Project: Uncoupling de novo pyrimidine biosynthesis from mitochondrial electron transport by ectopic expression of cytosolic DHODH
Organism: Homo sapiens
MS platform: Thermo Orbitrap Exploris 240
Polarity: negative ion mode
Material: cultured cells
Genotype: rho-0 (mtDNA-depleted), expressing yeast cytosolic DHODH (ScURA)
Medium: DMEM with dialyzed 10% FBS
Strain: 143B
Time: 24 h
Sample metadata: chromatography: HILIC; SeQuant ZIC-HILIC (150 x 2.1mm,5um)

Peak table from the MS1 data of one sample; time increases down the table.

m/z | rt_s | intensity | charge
155.010 | 256 | 3.4e5 | -
61.000 | 257 | 6.8e5 | -
60.986 | 257 | 5.5e5 | -
281.161 | 257 | 2.3e5 | -
226.864 | 258 | 3.7e5 | -
317.079 | 258 | 2.2e5 | -
238.128 | 258 | 1.6e5 | -
61.008 | 258 | 1.4e5 | -
190.010 | 259 | 3.5e5 | -
60.999 | 260 | 5.1e5 | -
325.184 | 260 | 2.8e5 | -
157.087 | 260 | 1.9e5 | -
213.186 | 260 | 1.3e5 | -
102.056 | 261 | 1.6e5 | -
200.174 | 262 | 9.4e4 | -
198.008 | 263 | 3.3e5 | -
121.029 | 263 | 1.2e5 | -
96.009 | 264 | 1.3e5 | -
71.014 | 264 | 3.2e5 | -
185.155 | 264 | 1.8e5 | -
173.082 | 265 | 2.1e5 | -
820.570 | 265 | 2.0e5 | -
336.079 | 265 | 1.2e5 | -
116.929 | 266 | 2.5e5 | -
209.969 | 266 | 1.9e5 | -
185.082 | 266 | 1.3e5 | -
115.004 | 267 | 9.4e5 | -
339.199 | 267 | 2.0e5 | -
185.112 | 268 | 1.1e5 | -
115.076 | 269 | 2.3e5 | -
235.121 | 270 | 2.4e5 | -
146.966 | 270 | 1.8e5 | -
74.025 | 270 | 1.7e5 | -
231.023 | 270 | 1.4e5 | -
143.108 | 272 | 2.1e5 | -
167.035 | 275 | 3.9e5 | -
311.169 | 275 | 2.0e5 | -
317.079 | 275 | 1.2e5 | -
205.160 | 276 | 2.2e5 | -
203.067 | 278 | 2.3e5 | -
116.929 | 278 | 3.7e5 | -
91.040 | 278 | 1.2e5 | -
129.039 | 279 | 1.5e5 | -
339.122 | 279 | 1.4e5 | -
102.056 | 279 | 1.3e5 | -
131.071 | 281 | 2.1e5 | -
102.020 | 282 | 9.1e5 | -
249.109 | 282 | 3.1e5 | -
170.997 | 284 | 3.9e5 | -
238.128 | 284 | 2.2e5 | -
60.986 | 285 | 6.3e5 | -
167.058 | 285 | 1.8e5 | -
61.006 | 285 | 1.8e5 | -
224.166 | 285 | 1.7e5 | -
198.077 | 286 | 2.9e5 | -
281.161 | 286 | 1.8e5 | -
299.026 | 286 | 1.1e5 | -
166.994 | 287 | 1.8e5 | -
322.009 | 288 | 1.5e5 | -
256.094 | 289 | 6.4e5 | -
105.056 | 289 | 1.2e5 | -
61.000 | 290 | 6.6e5 | -
260.969 | 290 | 2.5e5 | -
188.036 | 290 | 2.4e5 | -
213.186 | 290 | 1.8e5 | -
177.088 | 291 | 3.6e5 | -
410.987 | 291 | 1.5e5 | -
213.150 | 291 | 1.4e5 | -
319.077 | 291 | 2.8e5 | -
215.067 | 291 | 2.0e5 | -
100.040 | 291 | 1.3e5 | -
233.021 | 292 | 2.0e5 | -
192.034 | 293 | 8.4e5 | -
102.056 | 294 | 1.8e5 | -
174.957 | 294 | 1.5e5 | -
221.155 | 295 | 1.6e5 | -
80.965 | 296 | 4.1e5 | -
178.903 | 296 | 1.4e5 | -
430.993 | 297 | 1.4e5 | -
60.999 | 300 | 5.7e5 | -
137.036 | 300 | 3.5e5 | -
61.005 | 301 | 2.8e5 | -
281.161 | 301 | 2.0e5 | -
157.025 | 302 | 5.8e5 | -
60.987 | 302 | 5.6e5 | -
179.056 | 303 | 1.5e5 | -
169.098 | 304 | 2.8e5 | -
235.121 | 304 | 2.4e5 | -
100.986 | 304 | 2.3e5 | -
115.076 | 304 | 2.0e5 | -
116.929 | 305 | 1.8e5 | -
285.271 | 305 | 2.0e5 | -
113.036 | 305 | 1.7e5 | -
76.970 | 305 | 1.7e5 | -
640.242 | 306 | 1.8e5 | -
146.966 | 306 | 1.7e5 | -
225.064 | 307 | 9.4e5 | 1
60.986 | 307 | 6.1e5 | -
213.186 | 307 | 1.5e5 | -
72.993 | 307 | 1.4e5 | -
270.216 | 307 | 1.3e5 | -
60.999 | 308 | 5.8e5 | -
237.134 | 308 | 2.1e5 | -
165.041 | 308 | 1.9e5 | -
185.155 | 308 | 1.4e5 | -
102.064 | 308 | 1.3e5 | -
87.045 | 309 | 3.1e5 | -
269.249 | 309 | 2.0e5 | -
121.030 | 309 | 1.8e5 | -
167.058 | 310 | 1.7e5 | -
414.170 | 311 | 6.6e5 | -
429.154 | 311 | 5.2e5 | 1
323.042 | 311 | 1.5e5 | -
215.023 | 312 | 2.8e5 | -
392.125 | 312 | 2.0e5 | -
281.161 | 312 | 1.6e5 | -
130.087 | 313 | 5.2e5 | -
213.150 | 313 | 1.6e5 | -
407.172 | 314 | 1.7e5 | -
74.025 | 314 | 1.5e5 | -
171.066 | 315 | 8.9e5 | -
265.057 | 315 | 2.8e5 | -
199.000 | 315 | 2.1e5 | -
199.134 | 315 | 2.1e5 | -
143.071 | 316 | 2.8e5 | -
451.136 | 316 | 1.7e5 | -
259.130 | 316 | 1.6e5 | -
288.060 | 316 | 1.1e5 | -
820.570 | 317 | 1.8e5 | -
325.184 | 317 | 1.6e5 | -
430.993 | 318 | 1.8e5 | -
185.155 | 319 | 1.4e5 | -
87.045 | 322 | 2.3e5 | -
76.970 | 322 | 1.7e5 | -
187.098 | 322 | 1.7e5 | -
206.047 | 324 | 3.0e5 | -
89.043 | 324 | 2.2e5 | -
100.986 | 325 | 2.1e5 | -
283.271 | 325 | 1.2e5 | -
430.993 | 327 | 1.6e5 | -
143.108 | 328 | 2.3e5 | -
115.076 | 328 | 2.2e5 | -
131.071 | 328 | 1.6e5 | -
215.129 | 328 | 1.2e5 | -
216.001 | 329 | 2.2e5 | -
290.029 | 329 | 1.6e5 | -
271.228 | 329 | 1.5e5 | -
226.862 | 331 | 4.9e5 | -
185.112 | 332 | 1.8e5 | -
60.987 | 333 | 7.1e5 | -
191.104 | 333 | 3.7e5 | -
124.122 | 333 | 1.2e6 | -
155.002 | 334 | 3.2e5 | -
231.996 | 334 | 2.3e5 | -
170.997 | 335 | 9.7e5 | -
200.023 | 336 | 7.5e5 | -
168.050 | 336 | 1.5e5 | -
221.155 | 336 | 1.1e5 | -
128.010 | 338 | 1.5e5 | -
233.078 | 338 | 1.3e5 | -
296.074 | 339 | 2.2e5 | -
213.150 | 339 | 1.1e5 | -
331.000 | 339 | 1.1e5 | -
172.958 | 340 | 2.1e5 | -
271.030 | 340 | 1.5e5 | -
89.043 | 341 | 2.2e5 | -
315.002 | 341 | 1.9e5 | -
140.919 | 342 | 5.7e5 | -
313.004 | 342 | 2.2e5 | -
62.997 | 342 | 2.0e5 | -
281.161 | 344 | 2.0e5 | -
302.007 | 344 | 1.7e5 | -
128.997 | 345 | 2.7e5 | -
290.007 | 345 | 2.0e5 | -
185.155 | 345 | 1.9e5 | -
300.009 | 345 | 1.8e5 | -
60.991 | 346 | 7.0e5 | -
60.999 | 346 | 5.4e5 | -
252.884 | 346 | 2.2e5 | -
61.011 | 346 | 1.2e5 | -
116.929 | 346 | 6.6e5 | -
142.917 | 346 | 5.2e5 | -
205.160 | 346 | 1.6e5 | -
60.987 | 347 | 5.3e5 | -
60.981 | 347 | 2.6e5 | -
182.825 | 347 | 1.2e5 | -
372.117 | 347 | 1.1e5 | -
146.966 | 348 | 1.7e5 | -
143.108 | 348 | 1.6e5 | -
146.025 | 348 | 1.5e5 | -
151.061 | 348 | 1.1e5 | -
100.986 | 349 | 1.6e5 | -
115.076 | 350 | 1.5e5 | -
60.986 | 352 | 8.1e5 | -
130.087 | 352 | 2.0e5 | -
269.249 | 353 | 1.9e5 | -
252.884 | 353 | 1.8e5 | -
237.134 | 354 | 2.3e5 | -
224.013 | 354 | 2.0e5 | -
87.045 | 355 | 1.9e5 | -
114.056 | 356 | 1.4e6 | -
134.895 | 356 | 8.7e5 | -
61.000 | 356 | 5.7e5 | -
187.038 | 357 | 3.5e5 | -
430.992 | 357 | 1.5e5 | -
292.005 | 357 | 1.2e5 | -
189.035 | 357 | 1.2e5 | -
61.001 | 358 | 4.2e5 | -
187.098 | 358 | 2.4e5 | -
166.994 | 359 | 1.7e5 | -
113.024 | 359 | 1.2e5 | -
309.171 | 359 | 1.1e5 | -
270.216 | 359 | 9.2e4 | -
216.099 | 361 | 5.6e5 | -
293.176 | 361 | 3.3e5 | -
114.020 | 361 | 1.6e5 | -
205.160 | 361 | 1.3e5 | -
96.009 | 361 | 1.3e5 | -
273.101 | 362 | 2.9e5 | -
329.152 | 362 | 1.8e5 | -
102.056 | 362 | 1.5e5 | -
237.124 | 363 | 1.4e6 | -
128.035 | 363 | 4.3e5 | -
376.118 | 363 | 3.0e5 | -
173.082 | 363 | 1.7e5 | -
192.051 | 364 | 6.0e5 | -
216.099 | 364 | 4.8e5 | -
258.135 | 364 | 2.8e5 | -
242.103 | 364 | 2.4e5 | -
330.166 | 364 | 1.8e5 | -
213.186 | 364 | 1.2e5 | -
119.947 | 364 | 1.1e5 | -
328.168 | 365 | 6.4e5 | -
169.098 | 365 | 4.1e5 | -
187.109 | 365 | 2.5e5 | -
259.130 | 365 | 1.9e5 | -
224.166 | 365 | 1.9e5 | -
268.801 | 365 | 1.6e5 | -
430.993 | 365 | 1.6e5 | -
209.934 | 365 | 1.4e5 | -
192.034 | 366 | 5.8e5 | -
330.919 | 366 | 2.2e5 | -
288.909 | 366 | 1.6e5 | -
198.809 | 366 | 1.6e5 | -
150.887 | 366 | 1.5e5 | -
271.166 | 367 | 6.7e5 | -
156.043 | 367 | 6.6e5 | -
174.947 | 367 | 4.2e5 | -
271.228 | 367 | 2.7e5 | -
200.806 | 367 | 2.0e5 | -
363.971 | 367 | 1.7e5 | -
283.259 | 367 | 9.5e4 | -
243.171 | 368 | 1.1e6 | -
362.102 | 368 | 3.0e5 | -
143.108 | 368 | 1.5e5 | -
164.840 | 369 | 7.3e5 | -
286.912 | 369 | 2.6e5 | -
281.145 | 369 | 2.2e5 | -
421.929 | 369 | 1.6e5 | -
118.051 | 369 | 1.1e5 | -
210.932 | 370 | 4.0e5 | -
455.097 | 370 | 1.7e5 | -
281.161 | 370 | 1.6e5 | -
270.798 | 370 | 7.2e4 | -
168.832 | 371 | 2.2e5 | -
361.974 | 371 | 1.9e5 | -
244.175 | 371 | 1.7e5 | -
297.981 | 371 | 1.5e5 | -
215.033 | 372 | 8.3e5 | -
188.093 | 372 | 4.7e5 | -
185.155 | 372 | 1.7e5 | -
261.146 | 372 | 1.6e5 | -
115.076 | 372 | 1.3e5 | -
325.185 | 372 | 9.2e4 | -
208.935 | 372 | 1.0e6 | -
279.148 | 372 | 7.0e5 | -
197.808 | 372 | 5.4e5 | -
199.805 | 372 | 2.9e5 | -
232.094 | 373 | 2.2e5 | -
784.149 | 373 | 2.0e5 | -
295.984 | 373 | 1.8e5 | -
221.082 | 373 | 7.9e4 | -
240.088 | 374 | 3.7e5 | -
449.112 | 374 | 3.7e5 | -
304.016 | 374 | 3.3e5 | -
145.062 | 374 | 1.7e5 | -
249.058 | 374 | 1.3e5 | -
158.048 | 374 | 1.3e5 | -
175.072 | 375 | 2.6e5 | -
162.982 | 375 | 2.6e5 | -
202.083 | 375 | 2.5e5 | -
194.017 | 375 | 2.1e5 | -
163.040 | 375 | 1.3e5 | -
275.098 | 375 | 9.7e4 | -
217.047 | 375 | 8.6e4 | -
222.077 | 376 | 1.2e6 | -
259.039 | 376 | 2.2e5 | -
256.059 | 376 | 2.1e5 | -
275.161 | 376 | 1.4e5 | -
103.999 | 376 | 1.3e5 | -
249.126 | 377 | 3.5e5 | -
247.040 | 377 | 1.3e5 | -
451.109 | 377 | 1.1e5 | -
220.083 | 377 | 1.1e5 | -
248.130 | 377 | 1.1e5 | -
108.902 | 377 | 9.2e4 | -
117.056 | 377 | 9.1e4 | -
181.070 | 378 | 7.7e5 | -
87.009 | 378 | 7.0e5 | -
238.025 | 378 | 6.1e5 | -
271.070 | 378 | 2.6e5 | -
222.044 | 378 | 2.3e5 | -
244.119 | 378 | 2.0e5 | -
377.085 | 378 | 2.0e5 | -
152.884 | 378 | 1.4e5 | -
120.067 | 379 | 1.0e6 | -
383.122 | 379 | 2.4e5 | -
192.020 | 379 | 2.3e5 | -
255.224 | 379 | 1.4e5 | -
308.937 | 379 | 9.3e4 | -
290.088 | 380 | 3.0e5 | -
240.022 | 380 | 2.2e5 | -
176.056 | 380 | 2.2e5 | -
119.050 | 380 | 1.4e5 | -
111.020 | 380 | 1.2e5 | -
329.152 | 380 | 1.0e5 | -
311.169 | 380 | 8.7e4 | -
308.116 | 380 | 8.3e4 | -
209.934 | 380 | 7.7e4 | -
157.051 | 380 | 7.4e4 | -
196.065 | 381 | 6.2e5 | -
60.991 | 381 | 3.7e5 | -
247.061 | 381 | 3.0e5 | -
162.041 | 381 | 2.9e5 | -
222.098 | 381 | 1.7e5 | -
144.866 | 381 | 1.5e5 | -
259.094 | 381 | 1.4e5 | -
265.104 | 381 | 1.1e5 | -
114.020 | 381 | 9.5e4 | -
391.154 | 381 | 7.2e4 | -
306.013 | 382 | 2.2e5 | -
241.094 | 382 | 1.4e5 | -
129.092 | 382 | 9.9e4 | -
281.161 | 382 | 9.2e4 | -
216.043 | 383 | 6.9e5 | -
218.040 | 383 | 3.3e5 | -
287.052 | 383 | 3.2e5 | -
113.989 | 383 | 1.3e5 | -
199.098 | 383 | 1.0e5 | -
248.054 | 384 | 9.3e5 | -
172.958 | 384 | 9.4e4 | -
247.094 | 385 | 1.2e5 | -
132.946 | 385 | 5.7e5 | -
202.108 | 385 | 5.1e5 | -
285.271 | 385 | 1.8e5 | -
224.040 | 385 | 1.1e5 | -
245.114 | 386 | 5.3e5 | -
233.078 | 386 | 3.7e5 | -
60.987 | 386 | 2.8e5 | -
161.057 | 386 | 2.8e5 | -
191.056 | 386 | 2.4e5 | -
252.109 | 386 | 1.2e5 | -
60.981 | 386 | 1.1e5 | -
74.962 | 386 | 8.4e4 | -
163.040 | 386 | 7.8e4 | -
78.959 | 387 | 2.4e5 | -
211.001 | 387 | 2.0e5 | -
224.166 | 387 | 1.1e5 | -
164.039 | 388 | 8.3e5 | -
71.014 | 388 | 1.2e5 | -
99.970 | 388 | 1.1e5 | -
174.957 | 389 | 8.6e5 | -
193.979 | 389 | 1.9e5 | -
785.002 | 389 | 1.5e5 | -
61.004 | 389 | 1.1e5 | -
211.001 | 390 | 3.2e5 | -
293.207 | 390 | 2.2e5 | -
173.082 | 390 | 2.1e5 | -
838.006 | 390 | 2.1e5 | -
202.072 | 390 | 1.9e5 | -
167.021 | 390 | 1.7e5 | -
74.940 | 390 | 1.4e5 | -
200.015 | 390 | 9.5e4 | -
102.020 | 390 | 7.5e4 | -
292.050 | 391 | 1.2e5 | -
305.189 | 391 | 1.0e5 | -
784.004 | 391 | 9.2e4 | -
72.943 | 392 | 6.3e5 | -
70.946 | 392 | 5.5e5 | -
118.993 | 392 | 2.8e5 | -
140.976 | 392 | 2.4e5 | -
321.238 | 392 | 2.0e5 | -
87.973 | 392 | 1.1e5 | -
330.481 | 392 | 9.3e4 | -
158.082 | 392 | 6.9e4 | -
226.865 | 393 | 2.3e5 | -
183.103 | 393 | 9.3e4 | -
68.996 | 394 | 1.0e6 | -
291.210 | 394 | 4.9e5 | 1
195.976 | 394 | 2.9e5 | -
